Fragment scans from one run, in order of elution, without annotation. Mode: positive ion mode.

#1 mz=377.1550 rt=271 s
m/z,RelativeIntensity
105.030,306
160.987,912
178.997,678
197.008,449
197.078,287
215.018,214
258.096,999
277.070,503
295.080,577
313.090,145

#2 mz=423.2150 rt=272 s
m/z,RelativeIntensity
105.030,626
160.987,887
178.997,722
197.009,560
229.069,400
258.095,999
277.069,539
295.080,664
399.106,765
421.247,444

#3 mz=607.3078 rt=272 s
m/z,RelativeIntensity
211.060,60
229.070,86
261.105,200
333.169,62
351.180,106
367.201,163
369.189,999
370.192,199
387.199,314
388.202,79

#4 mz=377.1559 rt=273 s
m/z,RelativeIntensity
105.030,311
160.988,761
178.997,658
197.008,559
197.080,222
215.020,274
258.096,999
277.070,506
295.080,558
313.090,181

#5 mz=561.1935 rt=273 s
m/z,RelativeIntensity
160.988,326
178.997,257
197.008,233
261.106,657
277.069,378
295.081,454
313.092,251
323.075,999
324.079,175
341.085,411

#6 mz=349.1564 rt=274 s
m/z,RelativeIntensity
105.031,45
137.019,130
145.097,30
149.057,37
181.045,77
233.074,270
234.077,50
347.141,79
347.173,70
349.157,999

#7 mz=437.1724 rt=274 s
m/z,RelativeIntensity
117.066,86
317.130,163
377.149,490
377.227,79
378.154,101
417.252,142
435.156,363
435.234,545
435.266,999
437.172,428

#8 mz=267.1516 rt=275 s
m/z,RelativeIntensity
109.097,50
119.083,36
133.099,36
149.128,30
152.053,31
179.000,33
207.132,109
267.151,999

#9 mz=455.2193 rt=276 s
m/z,RelativeIntensity
105.030,57
149.055,143
211.089,172
245.131,77
267.114,197
275.083,64
452.263,80
453.172,72
453.275,102
455.220,999

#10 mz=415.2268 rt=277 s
m/z,RelativeIntensity
89.058,43
105.030,211
113.057,59
149.056,999
150.059,113
159.062,48
175.109,59
193.080,40
233.072,41

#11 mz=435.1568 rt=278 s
m/z,RelativeIntensity
125.092,276
171.097,243
175.107,416
227.123,539
235.128,757
245.133,221
317.131,240
377.151,653
433.248,128
435.156,999

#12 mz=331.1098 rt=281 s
m/z,RelativeIntensity
81.066,64
95.084,118
105.028,74
105.068,113
119.081,56
133.096,86
149.055,84
203.100,63
261.103,59
331.108,999

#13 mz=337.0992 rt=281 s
m/z,RelativeIntensity
107.082,47
160.988,53
211.089,65
335.213,999
337.098,189

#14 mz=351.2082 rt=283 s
m/z,RelativeIntensity
105.033,34
145.061,31
160.988,30
175.107,28
195.097,30
211.060,40
233.107,29
251.121,82
349.192,282
351.208,999

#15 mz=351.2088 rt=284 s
m/z,RelativeIntensity
91.052,34
105.030,45
109.059,33
145.097,36
149.056,52
149.092,33
195.092,33
333.165,33
349.192,220
351.209,999

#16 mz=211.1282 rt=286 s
m/z,RelativeIntensity
77.037,112
79.052,64
81.030,96
83.046,142
84.957,176
95.084,89
105.030,999
119.083,92
149.056,593
157.013,64

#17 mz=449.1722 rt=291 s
m/z,RelativeIntensity
193.115,14
233.075,38
333.089,287
334.093,48
447.228,24
447.270,18
449.171,999

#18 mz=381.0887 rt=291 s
m/z,RelativeIntensity
93.067,79
95.082,61
105.030,73
145.098,81
149.057,175
157.098,59
233.073,999
234.076,149
379.201,253
381.089,621

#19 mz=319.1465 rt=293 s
m/z,RelativeIntensity
98.973,43
105.031,58
197.108,175
198.113,54
212.946,32
229.113,38
317.165,35
319.146,999

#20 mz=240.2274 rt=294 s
m/z,RelativeIntensity
71.083,15
81.066,19
83.083,13
85.098,35
95.082,86
105.030,51
109.098,46
183.170,129
184.172,20
240.227,999

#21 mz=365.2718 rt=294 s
m/z,RelativeIntensity
126.050,259
183.171,67
240.227,999
241.232,168
262.208,536
263.214,79
307.266,922
308.269,226
363.203,64
365.270,317

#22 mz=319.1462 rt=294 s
m/z,RelativeIntensity
83.083,15
105.027,23
149.056,18
197.110,225
198.113,29
249.151,13
275.164,14
302.235,14
317.204,17
319.146,999

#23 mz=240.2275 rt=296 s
m/z,RelativeIntensity
77.036,46
95.082,85
105.030,445
106.032,83
149.021,50
160.988,69
163.073,89
183.171,117
204.977,46
240.227,999

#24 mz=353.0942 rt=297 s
m/z,RelativeIntensity
91.050,14
93.068,20
105.030,24
121.026,32
121.098,16
133.098,17
160.987,32
211.058,13
351.211,107
353.094,999

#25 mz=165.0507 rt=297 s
m/z,RelativeIntensity
77.035,44
84.956,166
105.030,218
121.025,999
122.029,120
165.051,98

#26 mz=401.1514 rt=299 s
m/z,RelativeIntensity
107.083,33
135.077,57
149.056,35
149.092,40
193.079,42
227.129,37
237.108,78
243.124,44
399.196,41
401.151,999

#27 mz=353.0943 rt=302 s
m/z,RelativeIntensity
105.030,46
121.025,49
149.059,33
160.986,48
165.049,27
178.998,44
233.071,37
297.043,38
351.208,192
353.094,999

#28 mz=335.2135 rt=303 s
m/z,RelativeIntensity
105.030,72
119.081,34
121.028,28
165.052,29
195.094,50
217.139,28
317.202,118
333.160,38
333.197,154
335.213,999

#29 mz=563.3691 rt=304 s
m/z,RelativeIntensity
447.264,10
505.308,7
560.319,6
561.337,45
563.369,999

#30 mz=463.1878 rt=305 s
m/z,RelativeIntensity
125.093,8
164.916,9
233.073,45
271.113,10
341.149,8
347.104,143
348.106,33
461.202,11
461.283,28
463.188,999

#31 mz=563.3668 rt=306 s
m/z,RelativeIntensity
261.103,33
277.171,22
353.186,22
419.232,24
445.248,37
447.267,65
449.286,26
505.311,28
561.333,234
563.364,999

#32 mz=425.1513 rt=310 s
m/z,RelativeIntensity
105.030,69
107.083,59
109.098,97
123.112,50
179.104,46
193.116,48
233.070,58
423.227,114
423.263,51
425.151,999

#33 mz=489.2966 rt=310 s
m/z,RelativeIntensity
233.071,13
233.110,17
261.106,31
277.171,50
317.173,32
363.169,16
430.275,16
487.221,27
487.288,57
489.297,999

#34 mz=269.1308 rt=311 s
m/z,RelativeIntensity
108.957,94
110.971,149
126.968,201
128.983,70
131.034,116
183.029,324
201.037,151
219.051,164
220.057,72
269.130,999

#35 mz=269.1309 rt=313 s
m/z,RelativeIntensity
105.029,143
105.065,81
108.956,129
110.973,95
126.967,110
183.031,121
201.038,234
219.049,160
254.241,76
269.131,999

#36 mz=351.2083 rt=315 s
m/z,RelativeIntensity
109.098,69
178.063,54
335.185,48
349.159,78
349.191,396
349.230,171
351.208,999

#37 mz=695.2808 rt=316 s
m/z,RelativeIntensity
253.154,115
351.211,79
515.224,146
575.238,296
576.241,97
635.259,569
636.261,195
692.406,110
693.429,100
695.281,999

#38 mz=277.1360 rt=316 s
m/z,RelativeIntensity
93.066,152
95.081,159
107.083,163
109.098,116
125.056,122
147.112,74
149.097,79
151.105,132
161.130,93
277.136,999

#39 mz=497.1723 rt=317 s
m/z,RelativeIntensity
105.029,19
129.052,24
233.074,105
261.105,101
277.062,96
289.100,20
381.090,34
382.094,19
495.317,30
497.171,999

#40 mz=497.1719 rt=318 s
m/z,RelativeIntensity
105.031,27
129.049,83
163.069,18
261.103,82
277.062,149
278.065,16
317.094,20
375.133,19
495.293,35
497.171,999

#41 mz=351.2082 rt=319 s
m/z,RelativeIntensity
99.041,68
107.082,75
133.096,105
149.056,179
159.111,70
291.188,175
335.181,219
349.199,172
349.232,147
351.208,999

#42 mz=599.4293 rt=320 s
m/z,RelativeIntensity
117.085,73
125.092,66
171.097,77
175.128,57
227.124,127
307.086,71
409.211,174
437.207,100
596.343,75
597.317,999

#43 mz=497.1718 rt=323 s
m/z,RelativeIntensity
233.074,405
234.077,52
277.064,30
381.089,327
382.092,72
497.171,999

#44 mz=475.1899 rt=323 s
m/z,RelativeIntensity
105.030,188
149.019,118
149.055,999
150.059,79
161.032,95
163.071,169
257.095,118
355.163,138
361.123,54
415.177,166

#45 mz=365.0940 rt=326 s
m/z,RelativeIntensity
134.980,351
152.991,482
162.974,417
180.985,954
181.988,65
198.997,79
268.259,160
269.265,55
363.213,140
365.095,999

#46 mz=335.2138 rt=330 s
m/z,RelativeIntensity
149.056,38
181.077,39
319.309,36
333.197,421
335.213,999

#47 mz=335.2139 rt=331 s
m/z,RelativeIntensity
93.067,59
105.069,36
119.083,38
178.996,42
195.097,39
205.120,48
229.074,57
235.087,35
333.197,100
335.214,999

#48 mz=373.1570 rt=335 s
m/z,RelativeIntensity
105.030,134
121.025,55
135.042,82
179.976,49
213.111,55
217.117,104
268.259,999
269.261,132
371.271,304
373.157,494

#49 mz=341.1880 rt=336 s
m/z,RelativeIntensity
95.082,56
105.030,88
133.064,28
163.072,76
213.066,24
269.128,84
285.127,182
339.176,24
339.240,34
341.188,999

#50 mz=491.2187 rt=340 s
m/z,RelativeIntensity
109.099,22
261.103,57
271.110,196
369.184,128
370.185,31
375.135,155
376.139,40
488.322,121
489.313,98
491.218,999

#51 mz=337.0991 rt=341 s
m/z,RelativeIntensity
105.030,181
106.033,30
149.056,115
150.058,26
160.987,72
161.990,19
178.998,47
197.008,34
215.018,14
337.099,999

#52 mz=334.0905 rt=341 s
m/z,RelativeIntensity
105.030,707
106.033,65
149.056,999
150.059,100
160.987,356
178.997,265
197.008,185
215.018,71
249.037,54

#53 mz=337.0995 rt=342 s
m/z,RelativeIntensity
105.030,238
106.034,36
149.055,119
150.060,35
160.987,90
161.990,24
178.997,49
197.008,39
215.016,19
337.098,999

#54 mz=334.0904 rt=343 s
m/z,RelativeIntensity
105.030,701
106.034,54
149.056,999
150.059,99
160.987,320
178.997,276
197.008,183
215.018,67
249.038,54
267.048,47

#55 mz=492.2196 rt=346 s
m/z,RelativeIntensity
105.030,645
149.056,999
160.987,207
178.998,114
249.039,107
334.090,967
335.093,110
371.075,213
475.100,566
476.104,174

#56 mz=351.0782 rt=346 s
m/z,RelativeIntensity
105.030,279
149.056,999
150.055,93
215.018,45
247.086,50
308.224,47
319.186,120

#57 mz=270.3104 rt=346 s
m/z,RelativeIntensity
102.124,36
184.201,24
186.217,342
187.220,44
270.310,999

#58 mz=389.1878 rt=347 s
m/z,RelativeIntensity
97.098,77
105.030,77
125.092,139
149.054,64
201.144,135
227.123,110
233.074,999
234.077,170
245.131,58
389.185,654

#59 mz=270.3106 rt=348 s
m/z,RelativeIntensity
102.125,34
105.030,99
149.055,81
160.987,40
178.997,37
184.202,35
186.217,399
187.218,31
197.007,42
270.310,999

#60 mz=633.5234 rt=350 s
m/z,RelativeIntensity
141.123,190
149.055,372
155.139,224
245.222,265
253.247,193
263.232,363
281.242,999
282.245,189
299.253,563
337.099,146

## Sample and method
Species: Homo sapiens
MS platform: maXis
Run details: method: C18 RP-UHPLC, positive, Bruker maXis Impact; treatment: after probiotic supplement; clinical group: pregnant; material: rectal swab
Data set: Seed - Probiotic Supplement During Pregnancy
